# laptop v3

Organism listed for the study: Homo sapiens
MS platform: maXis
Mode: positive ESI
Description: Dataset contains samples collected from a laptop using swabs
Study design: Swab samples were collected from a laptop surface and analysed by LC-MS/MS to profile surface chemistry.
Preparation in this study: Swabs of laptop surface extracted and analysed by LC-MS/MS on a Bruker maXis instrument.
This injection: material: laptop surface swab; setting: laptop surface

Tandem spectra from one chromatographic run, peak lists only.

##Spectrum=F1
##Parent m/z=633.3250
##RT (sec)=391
m/z | I
:--- | :---
243.1454 | 9
261.1063 | 10
317.1703 | 34
318.1724 | 12
513.3764 | 26
630.2402 | 18
631.3631 | 14
631.4073 | 17
631.4501 | 10
633.3248 | 100

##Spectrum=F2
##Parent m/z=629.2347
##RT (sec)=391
m/z | I
:--- | :---
149.0875 | 14
175.1125 | 17
261.1108 | 55
262.1110 | 18
317.1718 | 29
409.1267 | 27
513.3720 | 14
593.4106 | 15
627.3828 | 27
629.2357 | 100

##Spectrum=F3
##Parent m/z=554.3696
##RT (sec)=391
m/z | I
:--- | :---
113.0790 | 4
147.1150 | 4
283.1552 | 5
291.1945 | 6
347.2121 | 4
423.3364 | 5
518.3328 | 6
551.3332 | 8
552.3339 | 12
554.3709 | 100

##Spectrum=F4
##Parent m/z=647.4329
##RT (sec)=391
m/z | I
:--- | :---
184.0704 | 4
191.0672 | 4
419.2237 | 7
505.2842 | 4
593.3973 | 4
614.3909 | 4
614.8891 | 4
644.4205 | 4
645.4069 | 10
647.4313 | 100

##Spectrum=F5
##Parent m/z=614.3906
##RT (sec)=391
m/z | I
:--- | :---
159.1172 | 10
195.1008 | 6
245.1338 | 6
254.1476 | 6
388.2285 | 5
531.3897 | 6
611.3318 | 6
611.3876 | 9
612.3934 | 10
614.3942 | 100

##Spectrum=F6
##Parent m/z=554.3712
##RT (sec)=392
m/z | I
:--- | :---
111.1146 | 5
125.1173 | 5
178.1136 | 6
371.2285 | 8
421.7786 | 5
491.3142 | 5
551.3463 | 20
552.3339 | 22
552.3912 | 5
554.3712 | 100

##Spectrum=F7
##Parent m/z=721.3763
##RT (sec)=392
m/z | I
:--- | :---
139.0699 | 8
355.2809 | 100
356.2838 | 17
401.2305 | 9
517.3369 | 8
601.4286 | 12
603.4222 | 11
717.4036 | 9
719.4338 | 20
721.3743 | 78

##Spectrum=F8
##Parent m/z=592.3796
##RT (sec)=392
m/z | I
:--- | :---
251.1222 | 3
345.2429 | 3
431.2830 | 3
551.3331 | 13
552.3339 | 6
575.3913 | 3
589.3957 | 18
590.3829 | 6
590.4035 | 9
592.3780 | 100

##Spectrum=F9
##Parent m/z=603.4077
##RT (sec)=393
m/z | I
:--- | :---
105.0329 | 4
163.1129 | 3
249.1098 | 4
311.2883 | 3
570.3655 | 8
570.8624 | 5
571.3695 | 6
600.3486 | 4
601.3774 | 5
603.4064 | 100

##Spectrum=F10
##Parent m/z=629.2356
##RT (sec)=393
m/z | I
:--- | :---
261.1099 | 66
263.1174 | 10
267.1517 | 13
287.0839 | 10
317.1700 | 19
409.1258 | 32
507.2058 | 17
508.1974 | 12
627.4146 | 12
629.2346 | 100

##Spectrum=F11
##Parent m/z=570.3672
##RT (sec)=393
m/z | I
:--- | :---
188.1077 | 2
239.0925 | 2
388.2477 | 3
397.1877 | 3
457.2792 | 3
567.3232 | 4
567.3849 | 8
568.3749 | 6
568.4236 | 4
570.3659 | 100

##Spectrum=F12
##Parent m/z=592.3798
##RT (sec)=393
m/z | I
:--- | :---
127.0735 | 8
291.1515 | 9
311.2563 | 13
312.2582 | 10
401.2042 | 7
551.3373 | 15
553.3427 | 14
589.3857 | 17
590.3876 | 42
592.3813 | 100

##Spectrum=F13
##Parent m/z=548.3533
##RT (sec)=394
m/z | I
:--- | :---
107.0834 | 3
228.1292 | 2
293.0856 | 2
377.2539 | 2
389.2372 | 2
435.3143 | 2
509.3750 | 2
545.3501 | 13
546.3480 | 8
548.3538 | 100

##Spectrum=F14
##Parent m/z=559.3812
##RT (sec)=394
m/z | I
:--- | :---
133.0238 | 4
175.1469 | 4
199.1529 | 4
317.1833 | 4
331.1701 | 4
434.4600 | 4
519.3027 | 4
556.3582 | 7
557.3652 | 18
559.3817 | 100

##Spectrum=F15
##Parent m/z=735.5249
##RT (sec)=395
m/z | I
:--- | :---
125.1019 | 3
153.0892 | 3
227.1343 | 3
351.2183 | 2
547.3715 | 3
629.9058 | 2
701.7893 | 2
733.4453 | 4
733.4650 | 5
735.5235 | 100

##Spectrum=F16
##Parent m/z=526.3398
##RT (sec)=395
m/z | I
:--- | :---
95.0853 | 2
125.0964 | 3
133.1042 | 2
209.1108 | 3
245.1394 | 3
387.2502 | 3
523.3173 | 2
523.3579 | 3
524.3335 | 4
526.3395 | 100

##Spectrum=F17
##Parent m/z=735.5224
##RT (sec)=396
m/z | I
:--- | :---
409.2167 | 2
437.2576 | 1
547.3654 | 2
548.3563 | 1
553.3535 | 1
563.3619 | 2
732.4435 | 2
732.4958 | 2
733.4597 | 5
735.5209 | 100

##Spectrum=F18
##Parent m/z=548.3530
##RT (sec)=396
m/z | I
:--- | :---
179.0659 | 6
245.1370 | 5
377.2552 | 6
429.2567 | 6
471.3242 | 4
539.8341 | 4
545.3423 | 30
546.3557 | 20
546.4006 | 5
548.3521 | 100

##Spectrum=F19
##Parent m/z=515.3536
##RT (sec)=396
m/z | I
:--- | :---
127.1093 | 4
171.0990 | 9
179.1157 | 4
207.0877 | 4
245.2367 | 4
249.1573 | 4
313.2702 | 4
512.3342 | 5
513.3455 | 13
515.3536 | 100

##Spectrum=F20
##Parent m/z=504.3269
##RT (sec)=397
m/z | I
:--- | :---
133.0884 | 2
191.1938 | 1
233.1188 | 2
293.2153 | 2
317.2051 | 2
487.2573 | 2
501.3358 | 3
501.3710 | 3
502.3756 | 3
504.3278 | 100

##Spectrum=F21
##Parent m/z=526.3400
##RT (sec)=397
m/z | I
:--- | :---
163.1280 | 7
223.1570 | 7
227.1273 | 7
233.0811 | 9
468.3328 | 9
523.3383 | 11
524.3370 | 8
524.3651 | 10
524.6588 | 10
526.3417 | 100

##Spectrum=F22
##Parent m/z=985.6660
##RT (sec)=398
m/z | I
:--- | :---
121.1018 | 7
465.2094 | 7
521.3430 | 7
589.3595 | 7
615.4256 | 8
663.4031 | 8
981.6487 | 8
983.5566 | 9
983.6285 | 11
985.6696 | 100

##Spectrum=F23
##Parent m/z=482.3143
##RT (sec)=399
m/z | I
:--- | :---
147.0819 | 2
197.0772 | 3
213.1670 | 2
269.2207 | 2
285.2484 | 4
409.2299 | 2
439.3295 | 2
479.3468 | 2
480.3151 | 4
482.3133 | 100

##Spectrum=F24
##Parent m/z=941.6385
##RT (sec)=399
m/z | I
:--- | :---
286.9871 | 5
467.2962 | 3
531.2748 | 3
615.4268 | 4
631.4433 | 3
927.5493 | 3
937.6011 | 6
939.5760 | 5
939.6564 | 7
941.6387 | 100

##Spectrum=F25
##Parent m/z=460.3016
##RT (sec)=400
m/z | I
:--- | :---
107.0766 | 2
213.1176 | 3
281.1744 | 2
285.2350 | 2
293.2372 | 2
347.2205 | 2
380.9184 | 2
457.3488 | 2
458.3395 | 2
460.3004 | 100

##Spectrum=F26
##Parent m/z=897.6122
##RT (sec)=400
m/z | I
:--- | :---
233.1177 | 2
249.1856 | 2
427.2084 | 4
512.3425 | 2
893.6030 | 2
894.5630 | 2
894.6105 | 3
895.5222 | 2
895.6000 | 6
897.6110 | 100

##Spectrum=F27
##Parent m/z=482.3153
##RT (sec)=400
m/z | I
:--- | :---
109.0979 | 4
121.0734 | 4
129.0515 | 4
187.1461 | 6
195.1590 | 4
227.0849 | 6
425.3436 | 5
479.2912 | 4
479.3812 | 4
482.3144 | 100

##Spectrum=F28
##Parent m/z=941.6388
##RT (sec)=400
m/z | I
:--- | :---
171.1016 | 22
333.2075 | 12
347.1858 | 12
443.9697 | 12
473.3254 | 12
483.2189 | 12
489.8773 | 13
939.5765 | 26
939.6553 | 15
941.6370 | 100

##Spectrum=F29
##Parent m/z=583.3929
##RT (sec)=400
m/z | I
:--- | :---
109.1044 | 4
139.0708 | 5
213.1060 | 4
275.1682 | 4
317.1718 | 5
384.2440 | 4
460.2929 | 6
580.3809 | 9
581.3719 | 19
583.3917 | 100

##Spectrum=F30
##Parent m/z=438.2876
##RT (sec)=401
m/z | I
:--- | :---
121.1018 | 3
125.0595 | 3
181.0806 | 3
237.0630 | 2
381.3531 | 3
435.3124 | 4
435.7839 | 3
436.2755 | 3
436.3199 | 4
438.2878 | 100

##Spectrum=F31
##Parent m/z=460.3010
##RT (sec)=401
m/z | I
:--- | :---
151.1134 | 5
213.1086 | 6
231.1254 | 7
385.3109 | 5
415.3548 | 7
441.3227 | 5
457.3105 | 5
457.3392 | 7
458.3084 | 5
460.3027 | 100

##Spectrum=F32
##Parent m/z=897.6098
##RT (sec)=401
m/z | I
:--- | :---
125.0974 | 7
379.2106 | 7
399.2308 | 7
405.1769 | 8
407.2048 | 7
893.5930 | 15
894.5172 | 9
894.6083 | 16
895.6310 | 8
897.6091 | 100

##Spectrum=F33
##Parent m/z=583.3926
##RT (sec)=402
m/z | I
:--- | :---
187.0971 | 4
251.1671 | 3
309.2656 | 4
325.2702 | 6
540.3056 | 3
579.3469 | 4
580.4007 | 3
581.3414 | 13
581.3929 | 7
583.3913 | 100

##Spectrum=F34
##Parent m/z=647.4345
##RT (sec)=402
m/z | I
:--- | :---
95.0884 | 7
171.1043 | 8
177.1234 | 10
205.1134 | 9
317.1697 | 7
601.4297 | 16
602.4205 | 8
644.4034 | 9
645.3972 | 17
647.4314 | 100

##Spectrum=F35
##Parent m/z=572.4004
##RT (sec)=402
m/z | I
:--- | :---
68.9638 | 41
157.1029 | 50
175.1348 | 54
313.2637 | 85
317.1682 | 42
427.3010 | 45
487.3322 | 46
569.3632 | 66
570.3778 | 100
572.3967 | 50

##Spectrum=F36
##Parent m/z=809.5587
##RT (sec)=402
m/z | I
:--- | :---
163.0754 | 1
177.1288 | 1
184.0720 | 3
185.0744 | 1
191.1767 | 1
317.1588 | 1
806.5172 | 1
806.5705 | 1
807.5433 | 2
809.5591 | 100

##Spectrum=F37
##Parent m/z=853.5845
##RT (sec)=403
m/z | I
:--- | :---
153.0874 | 4
229.1449 | 4
233.0779 | 3
331.1843 | 4
535.3105 | 3
579.3480 | 4
850.5596 | 5
851.5187 | 6
851.5915 | 4
853.5822 | 100

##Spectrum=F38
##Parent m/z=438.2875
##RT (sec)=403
m/z | I
:--- | :---
100.0318 | 8
119.0859 | 8
133.1037 | 8
139.0745 | 11
140.9616 | 8
142.0853 | 8
219.1629 | 8
423.3275 | 10
435.2958 | 14
438.2851 | 100

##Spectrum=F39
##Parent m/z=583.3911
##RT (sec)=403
m/z | I
:--- | :---
221.0777 | 5
317.1678 | 3
339.2903 | 6
417.2533 | 4
580.3407 | 3
580.3734 | 6
580.4056 | 4
581.3536 | 7
581.3882 | 9
583.3903 | 100

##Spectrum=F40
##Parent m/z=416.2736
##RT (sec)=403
m/z | I
:--- | :---
161.1262 | 7
236.7933 | 7
289.1333 | 7
295.1891 | 10
319.2409 | 7
375.2883 | 7
389.3039 | 7
397.3124 | 6
413.3239 | 15
416.2724 | 100

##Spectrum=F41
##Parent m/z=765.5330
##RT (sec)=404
m/z | I
:--- | :---
147.1164 | 1
167.1067 | 1
283.0146 | 1
297.1160 | 1
347.2300 | 1
391.2127 | 1
761.4816 | 1
763.4755 | 1
763.9739 | 1
765.5338 | 100

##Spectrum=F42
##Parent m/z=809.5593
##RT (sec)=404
m/z | I
:--- | :---
151.1109 | 2
184.0720 | 9
191.1030 | 2
220.1269 | 2
223.1277 | 2
237.1503 | 2
367.1898 | 2
774.4927 | 2
807.5406 | 5
809.5588 | 100

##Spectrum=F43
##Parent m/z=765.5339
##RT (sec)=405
m/z | I
:--- | :---
97.1042 | 1
207.0935 | 1
360.2224 | 1
449.2717 | 1
473.2563 | 1
617.3959 | 1
717.4365 | 1
761.4991 | 1
763.5164 | 1
765.5335 | 100

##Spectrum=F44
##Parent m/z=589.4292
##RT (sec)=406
m/z | I
:--- | :---
117.0830 | 7
121.0625 | 9
129.0696 | 8
159.1162 | 7
185.1396 | 7
317.1721 | 10
411.3622 | 14
441.3190 | 7
587.3990 | 11
589.4249 | 100

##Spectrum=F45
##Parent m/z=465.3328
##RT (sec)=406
m/z | I
:--- | :---
95.0885 | 16
112.9902 | 13
137.1002 | 16
157.0770 | 11
159.1173 | 11
180.9924 | 11
206.1074 | 12
219.2163 | 11
445.3386 | 18
465.3305 | 100

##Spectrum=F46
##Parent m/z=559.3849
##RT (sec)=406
m/z | I
:--- | :---
91.0524 | 7
139.1146 | 7
149.1471 | 7
171.0991 | 11
193.0876 | 10
261.1465 | 10
289.0042 | 7
305.1390 | 9
333.1651 | 8
559.3778 | 100

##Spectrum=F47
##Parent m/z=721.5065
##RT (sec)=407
m/z | I
:--- | :---
404.2338 | 1
408.2446 | 1
465.3392 | 1
535.3598 | 1
677.4866 | 1
680.4335 | 1
718.4645 | 1
719.4517 | 2
719.5485 | 1
721.5065 | 100

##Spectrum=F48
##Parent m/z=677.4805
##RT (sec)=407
m/z | I
:--- | :---
109.0989 | 1
147.1158 | 1
163.1120 | 1
179.1050 | 1
195.0951 | 1
265.1408 | 1
636.4031 | 1
675.4304 | 2
675.9600 | 1
677.4799 | 100

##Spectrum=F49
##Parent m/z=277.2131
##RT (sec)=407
m/z | I
:--- | :---
106.0658 | 7
134.0593 | 21
135.0640 | 8
150.0549 | 64
151.0623 | 100
152.0666 | 16
166.0859 | 22

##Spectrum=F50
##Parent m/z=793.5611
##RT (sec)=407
m/z | I
:--- | :---
109.0985 | 2
131.0850 | 2
283.0163 | 2
465.3261 | 3
467.3275 | 2
721.5043 | 3
722.5058 | 2
790.9645 | 2
791.5264 | 2
793.5607 | 100

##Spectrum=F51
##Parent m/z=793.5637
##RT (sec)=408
m/z | I
:--- | :---
153.0925 | 1
184.0725 | 1
208.1278 | 1
447.2826 | 1
465.3294 | 1
471.2328 | 1
773.4750 | 1
790.4778 | 1
791.5237 | 1
793.5652 | 100

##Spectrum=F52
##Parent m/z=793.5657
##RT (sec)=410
m/z | I
:--- | :---
275.1617 | 1
389.2497 | 1
433.1582 | 2
434.1618 | 1
447.2924 | 1
465.3309 | 2
789.5234 | 1
790.5214 | 2
791.5146 | 1
793.5648 | 100

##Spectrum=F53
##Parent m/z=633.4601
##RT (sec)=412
m/z | I
:--- | :---
247.1401 | 6
317.1737 | 10
333.1664 | 16
334.1832 | 5
473.3024 | 4
500.3596 | 5
516.3769 | 5
630.4124 | 6
631.4155 | 17
633.4520 | 100

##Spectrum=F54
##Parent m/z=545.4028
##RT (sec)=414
m/z | I
:--- | :---
133.8276 | 1
139.1052 | 2
154.1104 | 1
167.1168 | 1
233.1196 | 2
282.8809 | 1
313.2671 | 1
339.2835 | 1
543.3733 | 2
545.4026 | 100

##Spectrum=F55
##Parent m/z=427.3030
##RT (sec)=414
m/z | I
:--- | :---
50.0133 | 5
129.0719 | 5
152.8663 | 5
171.1459 | 5
196.8164 | 5
301.1394 | 6
355.4039 | 5
361.1628 | 4
425.2849 | 100
427.3028 | 57

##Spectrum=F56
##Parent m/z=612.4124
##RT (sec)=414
m/z | I
:--- | :---
191.1059 | 4
203.0528 | 6
227.1359 | 3
317.1681 | 3
319.1720 | 4
591.4171 | 4
609.3907 | 11
610.3665 | 5
610.4013 | 10
612.4125 | 100

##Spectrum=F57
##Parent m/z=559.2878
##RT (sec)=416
m/z | I
:--- | :---
133.1038 | 20
142.9387 | 29
233.1844 | 20
247.0492 | 17
261.1506 | 30
313.2713 | 27
439.3379 | 18
440.3497 | 19
557.3690 | 21
559.2849 | 100

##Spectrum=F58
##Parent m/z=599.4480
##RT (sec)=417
m/z | I
:--- | :---
97.1021 | 1
160.0842 | 1
211.1478 | 2
213.1127 | 2
320.2010 | 1
389.2430 | 1
447.3058 | 1
571.4203 | 1
597.3774 | 4
599.4484 | 100

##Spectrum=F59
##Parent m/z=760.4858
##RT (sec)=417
m/z | I
:--- | :---
184.0777 | 4
421.2555 | 4
446.2346 | 3
538.3561 | 4
582.4759 | 3
733.4711 | 3
756.9865 | 3
757.4855 | 5
758.5084 | 4
760.4847 | 100

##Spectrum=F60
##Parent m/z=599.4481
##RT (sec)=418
m/z | I
:--- | :---
142.9346 | 7
145.0629 | 4
193.1062 | 4
303.1516 | 5
395.3265 | 4
543.3835 | 4
555.3687 | 4
596.4000 | 4
597.4147 | 6
599.4469 | 100
